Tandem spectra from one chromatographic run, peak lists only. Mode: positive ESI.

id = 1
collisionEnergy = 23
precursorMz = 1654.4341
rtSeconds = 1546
1. [1294.6218]=1000
2. [238.4918]=941
3. [435.3661]=837
4. [846.5822]=830
5. [370.0899]=788
6. [204.0153]=783

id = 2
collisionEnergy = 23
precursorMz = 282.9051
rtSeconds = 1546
1. [231.0235]=1000
2. [66.9808]=941

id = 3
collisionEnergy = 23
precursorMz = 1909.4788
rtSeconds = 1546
1. [1640.8057]=1000
2. [1347.8524]=907
3. [1706.8540]=878
4. [250.3526]=868
5. [213.7313]=844
6. [1785.1404]=834
7. [331.4902]=829
8. [333.9487]=824
9. [1679.1527]=813
10. [795.6964]=812
11. [326.9549]=780
12. [151.8952]=759
13. [396.7202]=719

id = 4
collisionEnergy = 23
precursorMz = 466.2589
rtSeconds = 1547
1. [132.9953]=1000
2. [248.8810]=995
3. [402.3544]=981
4. [150.0203]=962
5. [345.0632]=961

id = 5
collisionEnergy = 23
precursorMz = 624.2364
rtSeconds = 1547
1. [376.0097]=1000
2. [113.5653]=910
3. [139.6427]=883
4. [66.0775]=868
5. [116.2904]=867
6. [125.5877]=867
7. [127.6229]=848
8. [141.7339]=841

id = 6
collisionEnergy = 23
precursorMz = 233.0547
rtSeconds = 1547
1. [233.0543]=1000
2. [212.0918]=181
3. [178.1959]=173
4. [162.0217]=154
5. [69.9005]=136

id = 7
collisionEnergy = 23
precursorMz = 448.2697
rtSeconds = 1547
1. [257.7550]=1000
2. [127.0205]=919
3. [275.9624]=850
4. [195.8114]=834
5. [145.8163]=826
6. [267.8504]=793

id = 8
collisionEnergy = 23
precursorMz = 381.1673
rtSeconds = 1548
1. [381.1673]=1000
2. [58.9694]=79
3. [117.5800]=70
4. [59.3645]=69
5. [191.5381]=68
6. [107.4712]=66
7. [58.8839]=63

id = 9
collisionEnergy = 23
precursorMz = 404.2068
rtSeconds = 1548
1. [191.7636]=1000
2. [188.0331]=911
3. [72.2689]=897
4. [187.3381]=882
5. [249.0663]=875
6. [99.4400]=859
7. [93.2374]=826
8. [244.2848]=826
9. [57.4961]=825

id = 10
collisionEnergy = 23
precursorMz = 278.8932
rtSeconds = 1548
1. [248.8278]=1000
2. [122.0396]=899
3. [112.0724]=857

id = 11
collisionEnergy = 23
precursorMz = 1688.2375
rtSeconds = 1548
1. [953.6094]=1000
2. [471.2614]=950
3. [536.3542]=855
4. [794.3268]=823
5. [236.4092]=821
6. [325.3889]=786

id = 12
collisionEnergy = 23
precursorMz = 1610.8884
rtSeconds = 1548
1. [898.9251]=1000
2. [827.5464]=891
3. [553.9527]=834
4. [224.6048]=729

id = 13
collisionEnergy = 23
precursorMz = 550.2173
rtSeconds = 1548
1. [521.1906]=1000
2. [82.0524]=917
3. [252.2472]=916
4. [418.3997]=882
5. [136.8396]=846
6. [288.7063]=825

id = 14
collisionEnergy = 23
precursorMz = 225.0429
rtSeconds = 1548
1. [225.0430]=1000
2. [143.1646]=380
3. [185.0462]=373
4. [63.0380]=333

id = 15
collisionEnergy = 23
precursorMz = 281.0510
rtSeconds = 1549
1. [281.0511]=1000
2. [120.0677]=413
3. [161.1927]=402
4. [94.0788]=382
5. [165.8967]=372
6. [240.2307]=337

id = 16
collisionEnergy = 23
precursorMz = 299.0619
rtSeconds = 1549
1. [299.0625]=1000
2. [217.1247]=539
3. [58.9178]=515
4. [88.1203]=507
5. [282.0043]=507
6. [191.8053]=498
7. [162.9554]=498
8. [172.1476]=481
9. [210.9268]=462

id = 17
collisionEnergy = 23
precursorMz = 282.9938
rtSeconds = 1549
1. [256.3046]=1000
2. [54.6675]=756
3. [60.3786]=731
4. [111.5567]=722
5. [62.5513]=716
6. [256.4816]=714
7. [177.3673]=697
8. [128.8100]=663

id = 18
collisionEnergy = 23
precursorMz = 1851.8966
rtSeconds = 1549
1. [1486.1348]=1000
2. [1149.9185]=916
3. [156.9801]=800
4. [545.1111]=788
5. [351.6753]=746
6. [285.0764]=732
7. [212.7146]=708
8. [171.8698]=701
9. [237.2831]=688

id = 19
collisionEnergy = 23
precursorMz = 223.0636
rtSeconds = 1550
1. [223.0638]=1000
2. [95.4328]=122
3. [178.6749]=119
4. [106.0900]=118
5. [188.6775]=115
6. [109.1619]=114
7. [89.3249]=112
8. [64.5850]=109
9. [87.6350]=106
10. [111.2490]=106
11. [83.5244]=102
12. [96.7958]=102

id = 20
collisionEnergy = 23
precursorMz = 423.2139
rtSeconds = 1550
1. [423.2137]=1000
2. [328.0360]=94
3. [148.8354]=84
4. [206.1274]=79
5. [83.8667]=71
6. [312.7892]=68

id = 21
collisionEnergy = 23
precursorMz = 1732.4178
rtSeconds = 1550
1. [323.5647]=1000
2. [1111.0153]=994
3. [1179.3134]=949
4. [872.3976]=944
5. [184.9055]=884
6. [300.0847]=861
7. [533.9640]=842
8. [779.5023]=836
9. [177.9660]=807

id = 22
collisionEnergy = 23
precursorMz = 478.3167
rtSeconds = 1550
1. [96.0416]=1000
2. [168.8955]=880
3. [323.2445]=830
4. [137.0784]=792
5. [171.0716]=749

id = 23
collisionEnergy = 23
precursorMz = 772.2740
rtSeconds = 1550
1. [239.0960]=1000
2. [295.1038]=899
3. [200.0622]=825
4. [91.9474]=728
5. [363.0070]=724
6. [587.2021]=677
7. [162.9581]=663
8. [157.1044]=647

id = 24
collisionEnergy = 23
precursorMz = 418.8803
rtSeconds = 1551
1. [315.7605]=1000
2. [188.0994]=967
3. [98.9305]=935
4. [102.9497]=860
5. [177.8445]=828
6. [165.2141]=826
7. [86.0680]=787

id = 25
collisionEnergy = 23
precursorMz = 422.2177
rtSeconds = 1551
1. [92.2599]=1000
2. [69.6739]=908
3. [145.8662]=877
4. [56.9568]=809
5. [77.2690]=808
6. [67.6942]=805
7. [367.4793]=804
8. [173.3166]=793
9. [117.1659]=772
10. [88.9781]=772
11. [99.7550]=739
12. [119.5572]=735
13. [90.4623]=686

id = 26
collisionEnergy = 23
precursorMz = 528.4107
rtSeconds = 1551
1. [131.7212]=1000
2. [70.2170]=985
3. [76.3976]=951
4. [342.2593]=880
5. [102.3796]=800
6. [119.0766]=784
7. [236.1937]=780

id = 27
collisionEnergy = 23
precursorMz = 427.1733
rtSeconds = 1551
1. [427.1731]=1000
2. [172.9423]=203
3. [108.1076]=182
4. [57.9545]=152

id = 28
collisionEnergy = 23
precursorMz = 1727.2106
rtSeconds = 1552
1. [751.8931]=1000
2. [153.8562]=995
3. [1578.6616]=967
4. [546.1799]=895
5. [581.4653]=894
6. [285.8963]=821
7. [986.0194]=809
8. [183.5723]=794
9. [193.6721]=758
10. [182.2475]=713

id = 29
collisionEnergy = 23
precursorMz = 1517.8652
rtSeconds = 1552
1. [1317.9407]=1000
2. [374.8444]=994
3. [654.9493]=975
4. [185.9556]=957
5. [622.7758]=911
6. [203.2824]=884
7. [464.6632]=880

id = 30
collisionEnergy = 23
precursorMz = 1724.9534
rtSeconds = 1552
1. [1093.9437]=1000
2. [182.4668]=937
3. [553.8806]=843
4. [1552.3972]=825
5. [362.7062]=805
6. [771.2290]=788
7. [179.0984]=750

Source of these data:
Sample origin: Homo sapiens
Instrument: Thermo Orbitrap Exploris 240
Preparation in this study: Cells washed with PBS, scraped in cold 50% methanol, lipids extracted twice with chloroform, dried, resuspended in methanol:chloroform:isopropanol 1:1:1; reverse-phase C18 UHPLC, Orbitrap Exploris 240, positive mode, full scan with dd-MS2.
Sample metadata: treatment: mock infection; strain: HFF-hTERT fibroblasts; time: 24 hours post infection; material: cultured fibroblast cells
Project: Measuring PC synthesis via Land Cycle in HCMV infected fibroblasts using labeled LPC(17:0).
